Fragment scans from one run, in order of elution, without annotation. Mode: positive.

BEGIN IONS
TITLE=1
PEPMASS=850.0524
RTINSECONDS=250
287.067 102
350.166 90
390.166 134
485.209 104
494.129 112
527.294 99
540.184 95
548.447 90
558.942 99
621.346 95
629.006 113
630.159 104
631.234 100
677.196 91
679.592 90
807.998 999
809.028 127
834.376 91
END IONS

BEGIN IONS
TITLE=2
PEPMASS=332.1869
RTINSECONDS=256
175.071 97
176.063 85
187.035 102
201.089 88
202.101 137
209.131 110
232.171 100
239.173 105
242.170 84
245.111 89
267.174 97
269.190 92
289.179 106
297.189 113
314.177 999
314.234 95
315.177 329
330.205 131
END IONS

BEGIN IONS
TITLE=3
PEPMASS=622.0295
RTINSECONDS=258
249.021 111
301.204 147
309.126 121
329.194 155
331.081 129
405.095 121
450.024 132
473.206 129
477.991 318
483.209 148
496.551 152
539.997 265
540.112 123
557.283 139
558.008 177
620.338 129
620.413 116
622.026 999
END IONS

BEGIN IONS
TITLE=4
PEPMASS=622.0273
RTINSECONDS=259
183.194 95
234.103 89
271.075 77
302.943 72
305.099 79
338.121 79
341.101 77
343.405 88
424.111 70
473.209 79
490.218 83
500.685 86
503.144 88
540.004 110
584.289 72
585.273 74
605.271 82
622.027 999
END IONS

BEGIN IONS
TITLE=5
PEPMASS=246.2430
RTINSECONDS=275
180.177 142
189.065 62
228.234 235
229.232 127
230.208 35
246.245 999
END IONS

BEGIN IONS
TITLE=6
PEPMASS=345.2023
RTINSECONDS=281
183.114 234
198.993 121
199.146 190
222.060 138
222.125 176
233.118 169
237.165 345
274.014 134
283.117 163
288.903 146
291.149 134
294.073 142
299.077 188
302.154 420
315.181 184
325.007 136
329.100 182
345.204 999
END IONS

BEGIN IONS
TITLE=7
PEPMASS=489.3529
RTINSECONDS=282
173.098 160
173.125 170
199.146 340
217.126 182
222.101 177
245.189 182
255.222 192
263.176 189
275.111 222
283.134 192
301.217 202
339.210 224
386.163 214
435.330 170
437.225 200
453.342 229
487.300 170
487.341 999
END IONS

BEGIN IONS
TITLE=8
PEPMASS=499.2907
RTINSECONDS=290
183.117 850
217.081 897
223.092 962
230.110 859
278.040 840
292.145 943
312.117 840
323.668 859
326.212 999
339.148 971
353.138 840
367.198 990
373.282 925
399.750 990
401.228 878
455.316 906
473.329 850
497.296 915
END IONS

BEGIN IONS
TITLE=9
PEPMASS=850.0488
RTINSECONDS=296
281.151 161
361.064 126
368.237 113
410.177 128
425.119 123
482.169 132
494.287 120
494.487 132
499.340 268
514.324 247
515.339 111
559.870 140
621.117 111
699.689 134
758.200 183
778.263 114
808.002 999
808.998 272
END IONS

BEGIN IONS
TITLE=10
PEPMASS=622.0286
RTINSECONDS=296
267.171 114
283.080 120
291.172 135
355.239 108
393.969 107
396.075 120
411.348 116
438.198 119
443.325 112
465.198 118
519.158 142
521.275 192
540.003 207
548.294 180
585.212 122
600.089 118
607.305 123
622.035 999
END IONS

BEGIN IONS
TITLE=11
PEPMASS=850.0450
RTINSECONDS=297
262.140 98
309.163 98
423.140 97
431.132 90
499.338 86
520.287 89
525.329 84
535.254 92
538.721 87
570.628 89
587.178 93
602.124 95
618.253 87
677.224 85
759.242 104
772.237 114
808.006 999
809.007 191
END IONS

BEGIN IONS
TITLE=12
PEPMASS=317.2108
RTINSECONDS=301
169.102 145
187.077 154
187.150 147
189.124 183
197.131 208
211.146 329
215.139 366
225.163 167
229.195 200
233.118 244
243.212 283
253.197 999
254.199 239
271.167 149
271.203 783
272.212 259
299.197 172
317.214 621
END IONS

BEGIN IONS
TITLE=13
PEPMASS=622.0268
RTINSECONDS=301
194.123 124
204.974 117
247.089 105
266.102 138
281.006 124
293.105 116
356.964 143
369.223 150
396.009 112
452.032 117
457.157 132
463.098 152
480.256 135
505.298 124
508.455 159
540.001 125
543.177 124
622.025 999
END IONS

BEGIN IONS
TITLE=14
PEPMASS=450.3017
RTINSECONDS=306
184.077 33
211.144 22
212.167 24
223.082 24
225.172 21
233.131 27
238.002 23
279.087 24
337.028 141
338.025 28
349.043 23
379.038 21
385.269 29
389.266 25
393.094 72
430.179 24
447.299 19
450.300 999
END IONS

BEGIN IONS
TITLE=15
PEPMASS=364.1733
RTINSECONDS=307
177.119 139
189.088 137
204.116 175
209.130 109
211.123 115
217.116 122
241.154 109
243.130 107
244.130 164
256.094 107
260.081 130
267.172 116
283.014 106
285.183 999
319.149 107
331.183 113
352.221 113
364.178 148
END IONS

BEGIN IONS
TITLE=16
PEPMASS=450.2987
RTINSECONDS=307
191.145 57
194.079 55
226.130 45
227.174 42
254.988 57
260.992 44
277.138 41
315.146 52
328.175 47
337.028 203
352.862 54
356.230 54
358.984 46
374.009 51
387.210 49
419.173 45
420.233 41
450.297 999
END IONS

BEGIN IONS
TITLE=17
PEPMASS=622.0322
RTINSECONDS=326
184.076 122
193.121 123
244.141 120
268.981 123
281.058 155
328.900 137
342.188 128
371.209 163
381.157 159
393.965 145
402.204 140
407.179 134
412.236 152
477.990 128
540.015 249
545.275 137
620.352 149
622.031 999
END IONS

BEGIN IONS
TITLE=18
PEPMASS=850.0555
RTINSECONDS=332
177.053 100
355.200 104
372.199 80
374.131 102
399.094 103
411.667 106
412.074 89
476.032 104
482.021 103
515.092 81
563.226 87
629.063 86
641.231 81
807.999 999
808.512 101
808.995 92
809.078 113
809.990 98
END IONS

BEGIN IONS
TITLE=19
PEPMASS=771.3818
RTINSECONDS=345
184.075 167
291.105 83
301.097 87
357.019 120
364.094 95
369.314 167
370.311 94
385.199 999
387.323 174
388.213 87
389.202 95
393.304 85
403.227 99
409.172 692
410.178 104
411.264 97
433.172 83
472.184 82
END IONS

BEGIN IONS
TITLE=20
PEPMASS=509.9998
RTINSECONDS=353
178.129 534
179.102 471
195.119 419
335.255 513
338.838 586
343.164 586
359.084 487
373.172 544
386.471 785
413.092 413
419.306 424
448.284 419
449.193 466
458.792 685
476.344 523
506.356 523
507.364 999
508.319 717
END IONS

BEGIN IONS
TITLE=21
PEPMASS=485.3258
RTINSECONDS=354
171.124 91
223.143 191
225.176 86
237.146 94
240.098 105
253.164 96
265.151 81
283.131 82
322.021 86
330.270 96
358.146 94
403.086 86
403.310 88
421.314 90
427.325 81
451.310 113
467.319 233
485.329 999
END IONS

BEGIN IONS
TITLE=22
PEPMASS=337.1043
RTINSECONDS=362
177.158 85
183.121 97
192.068 91
202.109 130
209.118 94
211.145 213
216.998 103
229.161 132
238.112 127
247.188 145
248.128 122
250.047 173
254.206 139
267.055 127
272.202 114
302.186 146
302.213 88
337.109 999
END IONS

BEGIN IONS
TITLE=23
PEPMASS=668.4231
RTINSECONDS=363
211.112 258
212.104 155
246.146 223
256.128 288
263.015 125
264.195 999
265.195 162
295.149 128
318.153 133
323.204 152
333.217 285
334.217 297
337.104 737
353.080 482
402.242 485
420.249 157
457.215 157
485.385 127
END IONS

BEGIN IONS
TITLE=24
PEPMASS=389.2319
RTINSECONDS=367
199.152 429
203.015 449
214.124 999
245.006 603
258.963 516
269.192 583
273.105 490
286.079 577
291.170 443
293.068 443
298.097 483
319.214 436
329.179 771
339.195 503
353.268 597
356.201 536
371.222 818
373.154 617
END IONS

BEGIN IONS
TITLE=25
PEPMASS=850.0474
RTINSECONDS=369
322.273 139
337.277 194
415.214 162
469.174 104
499.142 119
548.694 113
555.236 105
569.665 134
575.525 112
666.401 107
691.019 124
700.881 105
750.955 113
795.388 120
808.009 999
808.097 145
809.012 303
810.030 115
END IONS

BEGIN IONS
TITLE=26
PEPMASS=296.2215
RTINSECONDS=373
179.138 130
181.097 137
197.133 572
200.159 117
211.120 168
211.143 329
214.137 105
223.144 100
224.116 146
252.111 119
252.264 300
253.194 999
256.075 113
265.018 144
274.084 113
278.142 95
281.049 127
283.037 142
END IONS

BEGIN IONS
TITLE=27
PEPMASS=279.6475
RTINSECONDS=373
162.957 267
166.060 188
179.099 176
181.026 999
184.120 232
199.060 169
203.181 230
214.097 181
220.065 246
226.011 178
234.135 178
240.099 955
241.106 394
260.213 136
262.070 138
270.150 256
271.141 141
273.009 174
END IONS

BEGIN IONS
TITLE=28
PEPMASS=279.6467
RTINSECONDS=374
181.026 229
184.074 664
192.143 196
209.200 151
221.085 235
231.089 119
233.069 248
234.052 56
236.988 147
240.100 999
241.105 209
249.101 164
259.164 194
261.074 145
262.031 181
266.127 110
277.063 130
END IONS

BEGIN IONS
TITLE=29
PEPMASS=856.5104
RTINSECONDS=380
337.281 24
483.247 775
484.250 201
520.345 34
542.322 999
543.322 306
544.323 80
END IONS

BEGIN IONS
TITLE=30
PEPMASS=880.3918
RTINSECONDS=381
235.167 57
318.220 57
343.216 62
396.286 56
398.072 57
502.327 74
531.299 68
542.317 85
553.288 64
557.093 56
678.995 71
761.354 71
775.467 59
820.376 372
821.368 222
822.376 81
839.155 64
880.399 999
END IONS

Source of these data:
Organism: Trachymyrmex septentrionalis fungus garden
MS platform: maXis
Study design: Fungus garden samples from the ant Trachymyrmex septentrionalis were collected at several sites and extracted for untargeted LC-MS/MS. The data serve as a test set for the Network Annotation Propagation tool, with no experimental comparison.
Sample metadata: extract: dichloromethane/methanol; method: C18 reversed phase, ESI, maXis Q-TOF; material: fungus garden
Project: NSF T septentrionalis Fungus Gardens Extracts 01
